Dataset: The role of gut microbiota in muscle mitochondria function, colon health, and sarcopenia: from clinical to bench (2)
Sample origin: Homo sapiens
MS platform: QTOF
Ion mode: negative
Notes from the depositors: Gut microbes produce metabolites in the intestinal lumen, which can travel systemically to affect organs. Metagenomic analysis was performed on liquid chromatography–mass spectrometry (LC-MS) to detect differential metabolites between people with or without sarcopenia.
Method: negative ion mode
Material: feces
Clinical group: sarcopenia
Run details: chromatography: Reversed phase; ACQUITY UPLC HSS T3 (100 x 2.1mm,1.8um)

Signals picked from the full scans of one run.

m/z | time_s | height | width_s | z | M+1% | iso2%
315.875 | 202 | 6.5e2 | 3 | - | - | -
223.061 | 203 | 8.0e2 | 2 | - | - | -
245.048 | 203 | 5.2e2 | 4 | - | - | -
221.046 | 203 | 5.1e2 | 3 | - | - | -
115.040 | 204 | 6.8e2 | 4 | - | - | -
362.145 | 204 | 6.3e2 | 2 | - | - | -
88.041 | 204 | 4.9e2 | 2 | - | - | -
335.125 | 204 | 3.2e2 | 2 | - | - | -
363.940 | 204 | 2.9e2 | 8 | - | - | -
239.095 | 204 | 2.9e2 | 2 | - | - | -
269.139 | 204 | 1.4e3 | 3 | - | - | -
704.320 | 204 | 3.3e2 | 2 | - | - | -
157.863 | 204 | 2.6e2 | 8 | - | - | -
178.834 | 205 | 8.1e2 | 61 | - | - | -
447.223 | 205 | 4.5e2 | 2 | - | - | -
145.862 | 205 | 4.1e2 | 44 | - | - | -
239.059 | 205 | 4.7e2 | 3 | - | - | -
85.066 | 205 | 4.5e2 | 8 | - | - | -
807.209 | 205 | 4.4e2 | 2 | - | - | -
121.923 | 205 | 2.4e2 | 5 | - | - | -
394.113 | 206 | 3.8e2 | 3 | - | - | -
179.841 | 206 | 7.3e2 | 61 | - | - | -
287.092 | 206 | 4.7e2 | 2 | - | - | -
355.187 | 206 | 4.7e2 | 3 | - | - | -
185.875 | 206 | 3.1e2 | 12 | - | - | -
616.231 | 207 | 8.4e2 | 3 | - | - | -
589.212 | 207 | 8.0e2 | 3 | - | - | -
182.083 | 207 | 3.0e2 | 3 | - | - | -
256.822 | 207 | 2.5e2 | 6 | - | - | -
209.085 | 207 | 1.0e3 | 3 | - | - | -
267.087 | 207 | 7.3e2 | 2 | - | - | -
230.140 | 207 | 7.0e2 | 2 | - | - | -
534.173 | 208 | 1.1e3 | 3 | - | - | -
195.933 | 208 | 6.4e2 | 56 | - | - | -
569.145 | 208 | 4.9e2 | 2 | - | - | -
499.184 | 208 | 4.4e2 | 2 | - | - | -
185.083 | 208 | 3.7e2 | 3 | - | - | -
471.178 | 208 | 1.2e3 | 3 | 1 | 29 | -
507.155 | 208 | 8.3e2 | 3 | - | - | -
225.077 | 208 | 4.9e2 | 2 | - | - | -
181.838 | 208 | 3.2e2 | 24 | - | - | -
291.988 | 208 | 2.7e2 | 5 | - | - | -
599.295 | 209 | 6.4e2 | 4 | - | - | -
247.118 | 209 | 6.5e2 | 3 | - | - | -
203.129 | 209 | 4.7e2 | 3 | - | - | -
299.113 | 209 | 3.1e2 | 2 | - | - | -
172.099 | 210 | 5.3e2 | 2 | - | - | -
251.092 | 210 | 7.8e2 | 4 | - | - | -
981.016 | 210 | 4.0e2 | 131 | - | - | -
93.035 | 210 | 3.9e2 | 3 | - | - | -
592.219 | 210 | 3.9e2 | 2 | - | - | -
355.187 | 211 | 1.1e3 | 3 | - | - | -
265.106 | 211 | 6.5e2 | 2 | - | - | -
369.985 | 211 | 5.1e2 | 2 | - | - | -
225.112 | 211 | 4.8e2 | 4 | - | - | -
339.155 | 211 | 3.6e2 | 4 | - | - | -
367.988 | 212 | 7.0e2 | 3 | - | - | -
144.045 | 212 | 6.2e2 | 3 | - | - | -
587.242 | 212 | 4.0e2 | 2 | - | - | -
127.077 | 212 | 7.7e2 | 7 | - | - | -
201.113 | 212 | 7.6e2 | 33 | - | - | -
429.158 | 212 | 4.3e2 | 2 | - | - | -
171.066 | 213 | 6.3e2 | 8 | - | - | -
255.124 | 213 | 3.7e2 | 2 | - | - | -
269.914 | 213 | 3.6e2 | 6 | - | - | -
227.129 | 213 | 3.5e2 | 2 | - | - | -
369.166 | 214 | 8.6e2 | 10 | - | - | -
215.092 | 214 | 4.2e2 | 8 | - | - | -
245.895 | 214 | 3.6e2 | 27 | - | - | -
89.007 | 214 | 3.2e2 | 8 | - | - | -
323.901 | 214 | 5.5e2 | 18 | - | - | -
135.046 | 214 | 5.4e2 | 3 | - | - | -
321.905 | 215 | 7.3e2 | 4 | - | - | -
222.831 | 215 | 6.1e2 | 53 | - | - | -
319.908 | 215 | 4.8e2 | 2 | - | - | -
283.931 | 215 | 4.7e2 | 2 | - | - | -
215.129 | 215 | 2.9e2 | 6 | - | - | -
285.929 | 215 | 1.3e3 | 16 | - | - | -
285.170 | 215 | 1.1e3 | 4 | - | - | -
239.092 | 215 | 5.8e2 | 6 | - | - | -
281.248 | 215 | 3.8e2 | 11 | - | - | -
189.858 | 216 | 4.3e2 | 14 | - | - | -
535.252 | 216 | 3.9e2 | 2 | - | - | -
97.960 | 216 | 3.4e2 | 7 | - | - | -
361.060 | 216 | 1.1e3 | 3 | - | - | -
587.179 | 216 | 1.1e3 | 3 | - | - | -
574.188 | 216 | 8.4e2 | 2 | - | - | -
837.481 | 216 | 3.5e2 | 2 | - | - | -
444.186 | 216 | 3.2e2 | 2 | - | - | -
166.833 | 216 | 3.2e2 | 4 | - | - | -
547.169 | 216 | 2.9e2 | 2 | - | - | -
224.092 | 217 | 8.2e2 | 3 | - | - | -
445.221 | 217 | 5.6e2 | 3 | - | - | -
857.230 | 217 | 3.1e2 | 2 | - | - | -
457.152 | 217 | 6.2e2 | 3 | - | - | -
146.091 | 217 | 3.8e2 | 13 | - | - | -
209.949 | 218 | 1.2e3 | 48 | - | - | -
361.139 | 218 | 1.0e3 | 4 | - | - | -
287.925 | 218 | 9.3e2 | 17 | - | - | -
271.948 | 218 | 6.2e2 | 23 | - | - | -
333.144 | 218 | 4.0e2 | 2 | - | - | -
201.025 | 218 | 3.3e2 | 8 | - | - | -
514.892 | 218 | 3.3e2 | 5 | - | - | -
225.928 | 218 | 1.1e3 | 58 | - | - | -
317.140 | 218 | 4.5e2 | 2 | - | - | -
89.007 | 218 | 2.5e2 | 2 | - | - | -
223.843 | 219 | 7.0e2 | 19 | - | - | -
217.108 | 219 | 6.2e2 | 3 | - | - | -
598.355 | 219 | 5.3e2 | 4 | - | - | -
496.140 | 219 | 4.4e2 | 4 | - | - | -
269.951 | 219 | 1.1e3 | 19 | - | - | -
398.172 | 219 | 1.1e3 | 3 | - | - | -
261.161 | 219 | 9.6e2 | 3 | - | - | -
359.136 | 219 | 9.4e2 | 6 | - | - | -
458.193 | 219 | 9.1e2 | 4 | - | - | -
386.156 | 219 | 6.2e2 | 5 | - | - | -
217.851 | 219 | 4.2e2 | 33 | - | - | -
194.956 | 219 | 2.6e2 | 5 | - | - | -
165.056 | 220 | 1.2e3 | 3 | - | - | -
136.077 | 220 | 9.4e2 | 3 | - | - | -
243.124 | 220 | 9.0e2 | 3 | - | - | -
141.017 | 220 | 7.5e2 | 90 | - | - | -
357.122 | 220 | 7.4e2 | 2 | - | - | -
384.141 | 220 | 6.3e2 | 2 | - | - | -
259.145 | 220 | 5.1e2 | 3 | - | - | -
173.013 | 220 | 2.9e2 | 17 | - | - | -
268.954 | 220 | 2.3e2 | 4 | - | - | -
554.222 | 221 | 1.2e3 | 3 | 1 | 32 | -
367.176 | 221 | 7.3e2 | 2 | - | - | -
915.274 | 221 | 6.4e2 | 2 | - | - | -
351.993 | 221 | 1.1e3 | 3 | - | - | -
389.967 | 221 | 1.0e3 | 3 | - | - | -
527.203 | 221 | 9.7e2 | 4 | - | - | -
589.195 | 221 | 4.1e2 | 3 | - | - | -
393.892 | 221 | 4.0e2 | 13 | - | - | -
529.202 | 221 | 3.6e2 | 4 | - | - | -
291.989 | 221 | 3.2e2 | 10 | - | - | -
387.970 | 222 | 1.0e3 | 3 | - | - | -
353.990 | 222 | 5.6e2 | 3 | - | - | -
403.945 | 222 | 3.5e2 | 2 | - | - | -
391.964 | 222 | 3.4e2 | 2 | - | - | -
181.087 | 222 | 1.1e3 | 4 | - | - | -
365.972 | 222 | 7.6e2 | 3 | - | - | -
355.187 | 222 | 7.3e2 | 5 | - | - | -
263.091 | 222 | 6.2e2 | 2 | - | - | -
367.969 | 222 | 4.4e2 | 2 | - | - | -
505.205 | 223 | 3.0e2 | 2 | - | - | -
377.196 | 223 | 5.9e2 | 2 | - | - | -
159.067 | 223 | 4.4e2 | 4 | - | - | -
361.134 | 223 | 4.1e2 | 2 | - | - | -
501.269 | 224 | 1.2e3 | 3 | - | - | -
251.095 | 224 | 2.9e2 | 4 | - | - | -
253.108 | 224 | 5.9e2 | 2 | - | - | -
201.889 | 225 | 8.3e2 | 51 | - | - | -
349.165 | 225 | 6.6e2 | 3 | - | - | -
183.103 | 225 | 7.3e2 | 2 | - | - | -
119.947 | 225 | 4.3e2 | 35 | - | - | -
119.037 | 225 | 4.2e2 | 46 | - | - | -
157.863 | 225 | 3.5e2 | 5 | - | - | -
253.827 | 225 | 2.5e2 | 4 | - | - | -
111.082 | 226 | 1.0e3 | 3 | - | - | -
99.082 | 226 | 6.1e2 | 32 | - | - | -
261.134 | 226 | 6.0e2 | 6 | - | - | -
195.063 | 226 | 4.8e2 | 2 | - | - | -
164.035 | 226 | 4.1e2 | 2 | - | - | -
333.922 | 226 | 3.9e2 | 2 | - | - | -
281.248 | 226 | 3.4e2 | 8 | - | - | -
335.920 | 226 | 3.4e2 | 3 | - | - | -
299.943 | 226 | 3.1e2 | 2 | - | - | -
297.947 | 226 | 5.0e2 | 2 | - | - | -
363.941 | 226 | 2.6e2 | 5 | - | - | -
353.171 | 227 | 5.0e2 | 6 | - | - | -
519.186 | 227 | 4.8e2 | 3 | - | - | -
166.866 | 227 | 4.6e2 | 42 | - | - | -
295.122 | 227 | 4.5e2 | 2 | - | - | -
269.914 | 227 | 2.8e2 | 4 | - | - | -
628.250 | 228 | 6.7e2 | 3 | - | - | -
377.196 | 228 | 5.4e2 | 2 | - | - | -
225.113 | 228 | 8.3e2 | 5 | - | - | -
691.246 | 228 | 4.8e2 | 2 | - | - | -
192.958 | 229 | 7.4e2 | 60 | - | - | -
220.846 | 229 | 5.5e2 | 64 | - | - | -
650.247 | 229 | 3.7e2 | 2 | - | - | -
261.161 | 230 | 4.1e2 | 2 | - | - | -
983.990 | 230 | 3.8e2 | 23 | - | - | -
224.826 | 230 | 6.0e2 | 94 | - | - | -
233.086 | 231 | 1.3e3 | 3 | - | - | -
181.839 | 231 | 2.9e2 | 3 | - | - | -
548.269 | 231 | 7.0e2 | 3 | - | - | -
399.131 | 231 | 3.8e2 | 2 | - | - | -
955.968 | 231 | 3.4e2 | 61 | - | - | -
426.029 | 232 | 1.3e3 | 3 | - | - | -
195.067 | 232 | 9.1e2 | 3 | - | - | -
364.160 | 232 | 7.1e2 | 3 | - | - | -
361.222 | 232 | 6.4e2 | 6 | - | - | -
390.053 | 232 | 3.9e2 | 2 | - | - | -
135.046 | 232 | 3.6e2 | 2 | - | - | -
514.892 | 232 | 3.0e2 | 11 | - | - | -
254.067 | 232 | 1.2e3 | 3 | - | - | -
428.026 | 232 | 8.2e2 | 3 | - | - | -
